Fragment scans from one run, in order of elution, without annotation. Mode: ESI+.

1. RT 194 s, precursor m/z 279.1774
69.0747 5
86.1010 100
87.1038 4
103.0580 2
120.0841 62
121.0882 6
159.0954 3
166.0890 15
167.1084 4
191.0727 5

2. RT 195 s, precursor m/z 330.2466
72.0858 86
86.1013 20
110.0758 7
132.1054 7
171.1525 100
172.1564 8
173.1317 15
185.1683 7
199.1475 11
231.1728 20

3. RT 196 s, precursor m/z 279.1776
69.0746 6
86.1006 100
87.1034 4
103.0578 4
120.0846 64
121.0881 4
131.0530 3
163.0776 4
166.0898 12
191.0737 12

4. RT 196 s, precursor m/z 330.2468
72.0856 88
86.1010 27
110.0753 8
120.0840 7
132.1045 8
171.1526 100
173.1305 8
185.1674 8
199.1477 11
231.1733 20

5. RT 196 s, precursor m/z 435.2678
86.1008 90
120.0844 30
129.1055 37
185.1681 100
199.1100 81
204.1378 72
215.1418 38
227.1055 93
318.1791 58
329.1860 46

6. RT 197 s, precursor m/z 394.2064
72.0860 47
86.1003 40
110.0752 38
120.0848 76
129.1055 26
136.0792 100
166.0902 49
201.1264 45
229.1568 58
277.1212 32

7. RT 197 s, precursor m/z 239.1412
70.0701 89
112.0905 20
133.0565 18
143.0526 18
146.0637 100
147.0682 18
157.0681 25
159.0722 78
174.0581 37
230.1002 33

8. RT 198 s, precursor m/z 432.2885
86.1010 87
89.0642 73
120.0839 23
133.0892 100
136.0802 25
173.1311 29
177.1152 34
199.1107 23
215.1420 28
369.0032 26

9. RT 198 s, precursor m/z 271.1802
84.0857 14
107.0530 100
112.1157 37
135.0478 17
150.0709 52
155.1214 58
163.0785 20
165.0942 24
191.0732 40
206.1207 13

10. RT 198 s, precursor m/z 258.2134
70.0701 3
81.0743 4
95.0899 5
222.1884 38
223.1909 4
240.1985 100
241.2019 12

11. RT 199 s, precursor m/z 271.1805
84.0855 14
107.0531 100
112.1163 36
113.0751 11
135.0480 17
150.0711 49
155.1217 50
163.0794 20
165.0940 19
191.0739 37

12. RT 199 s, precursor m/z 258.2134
70.0710 5
81.0745 6
95.0895 5
107.0901 3
110.0760 3
222.1888 35
223.1943 3
240.1485 2
240.1991 100
241.2022 10

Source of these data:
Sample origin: Mus musculus
Mass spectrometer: impact
Latitude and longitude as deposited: 32.84 N, 117.26 W
Extract: 50% methanol
Method: LC-MS C18 positive ESI, maXis Impact
Infection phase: post
Time: day 49 post-infection
Treatment: uninfected control
Health: healthy
Material: feces
Keywords: Chagas, fecal, Trypanosoma cruzi
